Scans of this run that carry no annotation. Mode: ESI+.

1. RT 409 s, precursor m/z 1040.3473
M/Z: 429.0894, 355.0710, 503.1095, 371.0986, 445.1159, 281.0537, 430.0871, 420.9122, 221.0854, 369.1210, 354.1141, 683.0024, 833.6526, 963.2513, 947.5132, 964.2550, 356.0701, 355.0334, 946.2303, 372.1008, 1013.4493
Intensity: 999, 480, 464, 449, 411, 310, 211, 161, 156, 155, 143, 133, 111, 90, 79, 77, 72, 61, 52, 45, 38

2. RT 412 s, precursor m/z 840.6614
M/Z: 840.6497, 184.0723, 821.6404, 86.0970, 679.6489, 700.6063, 489.0613
Intensity: 999, 654, 77, 72, 51, 37, 32

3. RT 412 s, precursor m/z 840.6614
M/Z: 840.6543, 821.4514, 655.5705, 184.0725, 549.0096, 676.1508, 745.0886, 615.5012, 805.6279, 279.8432, 677.1573
Intensity: 999, 113, 108, 88, 76, 72, 59, 56, 53, 34, 33

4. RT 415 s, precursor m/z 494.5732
M/Z: 107.0479, 123.0423, 270.3120
Intensity: 999, 915, 162

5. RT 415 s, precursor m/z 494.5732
M/Z: 259.1570, 268.2692, 196.1265, 113.0769
Intensity: 999, 586, 557, 217

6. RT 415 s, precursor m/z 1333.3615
M/Z: 355.0704, 429.0886, 221.0841, 281.0511, 503.1045, 295.1016, 369.1189, 147.0624, 183.1047, 73.0455, 608.1139, 430.0847, 207.0310, 203.1290, 489.0536, 341.0192, 415.0336, 222.0836, 549.0241, 1153.9998
Intensity: 999, 697, 538, 394, 312, 262, 202, 180, 117, 114, 93, 78, 74, 64, 56, 52, 49, 45, 43, 38

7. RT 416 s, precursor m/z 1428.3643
M/Z: 355.0685, 371.1040, 183.1025, 563.0741, 429.0874, 637.0927, 73.0464, 221.0814, 579.1026, 341.0172, 653.1208, 1057.3459, 860.2781, 564.0744, 281.0455, 295.1052, 475.0064, 651.1459, 75.0550, 282.0482, 503.1069, 419.2218
Intensity: 999, 887, 602, 589, 286, 279, 270, 268, 244, 235, 224, 214, 198, 194, 185, 172, 164, 155, 151, 145, 138, 138

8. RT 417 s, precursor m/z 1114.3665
M/Z: 371.1017, 355.0691, 429.0863, 221.0842, 445.1194, 503.1086, 295.1008, 356.0686, 341.0171, 281.0504, 431.0831, 491.0629, 147.0639, 577.1299, 873.1411, 723.4940, 73.0458, 546.0416, 531.1033, 430.0890, 369.1243, 415.0391
Intensity: 999, 595, 583, 383, 355, 353, 334, 326, 216, 214, 214, 207, 193, 176, 107, 100, 90, 81, 80, 72, 71, 70

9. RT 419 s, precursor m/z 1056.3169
M/Z: 371.1026, 355.0709, 429.0882, 445.1160, 297.0859, 503.1076, 446.1282, 281.0523, 282.0553, 356.0716, 341.0139, 1056.3030, 266.9966, 489.0151, 687.9961, 549.0173, 727.1362, 430.0848, 431.0883, 341.7945, 475.0002, 836.6595
Intensity: 999, 823, 507, 464, 323, 221, 203, 197, 168, 167, 162, 134, 131, 116, 112, 101, 92, 80, 61, 58, 55, 48

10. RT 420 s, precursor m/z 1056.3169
M/Z: 371.1017, 1056.3097, 429.0903, 445.1201, 281.0493, 519.1385, 372.1044, 355.0689, 785.5975, 667.1757, 653.1197, 223.0607, 725.1265, 720.1360, 503.1056, 355.6590, 711.1162, 461.9360, 703.0458, 835.6730
Intensity: 999, 964, 633, 575, 403, 393, 371, 239, 193, 182, 172, 140, 104, 100, 93, 91, 80, 74, 54, 35

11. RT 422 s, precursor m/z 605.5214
M/Z: 89.0473, 517.4648, 263.1151, 526.8892, 82.0718, 327.2853, 176.1502, 527.8967, 349.2510, 135.1167
Intensity: 999, 985, 747, 693, 639, 305, 255, 222, 152, 115

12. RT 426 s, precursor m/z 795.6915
M/Z: 496.3997, 795.6805, 606.5384, 733.6055, 631.5225, 497.3961, 695.5508, 495.8977, 619.5235, 143.0873, 508.2919, 478.3818, 198.8614, 616.6002
Intensity: 999, 668, 365, 149, 134, 118, 113, 103, 96, 95, 81, 75, 62, 55

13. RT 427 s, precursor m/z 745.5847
M/Z: 745.5753, 511.1714, 303.8094, 133.0827, 299.3503, 513.2737, 528.1437, 357.0637, 221.0807, 356.0595, 371.0974
Intensity: 999, 184, 171, 137, 125, 121, 101, 90, 84, 69, 66

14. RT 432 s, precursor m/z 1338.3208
M/Z: 429.0894, 371.0989, 355.0697, 430.0899, 503.1104, 445.1180, 183.1017, 341.0183, 75.0451, 208.0336, 741.2048, 653.1229, 489.0539, 369.1227, 815.2080, 637.0692, 74.0961, 505.0973, 222.0774, 578.1277, 897.5685, 281.0564
Intensity: 999, 868, 636, 585, 424, 385, 353, 350, 348, 284, 283, 237, 230, 219, 212, 194, 178, 113, 99, 97, 90, 74

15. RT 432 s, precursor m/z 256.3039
M/Z: 256.2999, 136.0842, 60.0797, 238.1223
Intensity: 999, 208, 186, 114

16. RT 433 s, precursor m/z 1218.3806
M/Z: 355.0707, 371.1016, 445.1183, 429.0887, 503.1069, 281.0519, 356.0731, 519.1392, 446.1197, 73.0475, 147.0642, 207.0329, 341.0213, 430.0894, 415.0355, 372.1068, 221.0835, 297.0797, 386.8781, 342.0233, 520.1362
Intensity: 999, 825, 635, 269, 182, 158, 127, 101, 93, 81, 79, 74, 72, 71, 58, 53, 50, 44, 43, 34, 32

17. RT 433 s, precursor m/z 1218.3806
M/Z: 371.1013, 445.1203, 355.0700, 429.0874, 503.1030, 281.0495, 519.1371, 266.9921, 73.0464, 207.0320, 223.0612, 267.0092, 712.1346, 341.0157
Intensity: 999, 428, 412, 231, 136, 122, 104, 69, 62, 54, 46, 44, 36, 34

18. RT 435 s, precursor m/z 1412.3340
M/Z: 371.0992, 429.0925, 519.1396, 504.0982, 445.1193, 477.0005, 266.0237, 356.0623, 727.1404, 291.1897, 578.1308, 208.0668, 283.0459, 505.1004, 341.0177, 326.9601, 296.1051, 579.1011
Intensity: 999, 903, 309, 307, 274, 247, 219, 180, 156, 155, 136, 115, 109, 80, 73, 69, 67, 43

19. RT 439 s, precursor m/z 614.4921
M/Z: 614.4868, 100.1138, 415.2475, 133.0843, 98.0322, 139.0744, 301.1613, 95.0487, 239.1535, 579.5324, 97.0302
Intensity: 999, 354, 260, 256, 226, 179, 117, 108, 108, 101, 53

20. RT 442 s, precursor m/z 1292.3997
M/Z: 371.1007, 355.0703, 429.0872, 445.1185, 281.0532, 223.0603, 563.0789, 207.0709, 237.0762, 372.1022, 519.1293, 73.0455, 357.0764
Intensity: 999, 574, 458, 414, 377, 129, 106, 76, 68, 62, 57, 38, 30

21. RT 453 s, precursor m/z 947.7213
M/Z: 947.7087, 163.1474
Intensity: 999, 97

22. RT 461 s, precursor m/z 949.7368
M/Z: 949.7229, 229.0814, 691.4237, 119.0849, 602.5122, 368.2630, 621.4879, 853.6080, 461.3475
Intensity: 999, 316, 238, 205, 186, 82, 72, 41, 30

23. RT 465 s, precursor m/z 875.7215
M/Z: 875.7115, 432.0884, 430.0893, 603.5118, 369.1271, 601.5174, 135.1159, 576.5069
Intensity: 999, 103, 63, 53, 46, 39, 33, 28

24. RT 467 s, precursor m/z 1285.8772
M/Z: 355.0704, 371.1005, 429.0883, 341.0177, 445.1179, 446.1212, 73.0472, 430.0908, 297.0800, 281.0480, 357.0656, 503.1069, 356.0678, 372.1000, 283.0451, 295.1013, 577.1332, 342.0149, 431.0907, 282.0507, 207.0328, 369.1181
Intensity: 999, 546, 521, 189, 175, 168, 148, 123, 120, 120, 74, 74, 65, 65, 64, 60, 54, 53, 51, 46, 40, 37

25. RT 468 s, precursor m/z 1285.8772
M/Z: 445.1192, 371.1014, 355.0689, 281.0522, 372.1038, 446.1244, 429.0901, 223.0657, 503.1056, 430.0898, 369.0819, 505.0999, 297.0847, 295.0995, 504.0985, 147.0618, 519.1379, 741.1832, 668.1801, 965.0547, 267.0023
Intensity: 999, 865, 430, 250, 229, 194, 183, 158, 118, 105, 73, 72, 68, 65, 65, 60, 59, 58, 42, 39, 34

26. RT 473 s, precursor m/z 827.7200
M/Z: 827.7092, 827.7850, 827.4355
Intensity: 999, 141, 43

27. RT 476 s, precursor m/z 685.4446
M/Z: 97.0998
Intensity: 999

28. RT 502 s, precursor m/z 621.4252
M/Z: 621.4199, 594.1711, 133.0865, 214.2556
Intensity: 999, 152, 140, 84

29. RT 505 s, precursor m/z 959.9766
M/Z: 298.3468, 325.1269
Intensity: 999, 117

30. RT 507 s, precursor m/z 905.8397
M/Z: 606.5416, 83.0834, 607.5540, 279.1823, 109.0994, 281.0529, 201.1272, 605.5439
Intensity: 999, 154, 132, 128, 106, 84, 50, 34

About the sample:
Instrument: 6560 Q-TOF LC/MS
Study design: Untargeted LC-HRMS lipidomics platform applied to zebrafish liver tissue.
Sample: run type: pooled QC
Project: Lipidomics of zebrafish liver tissues
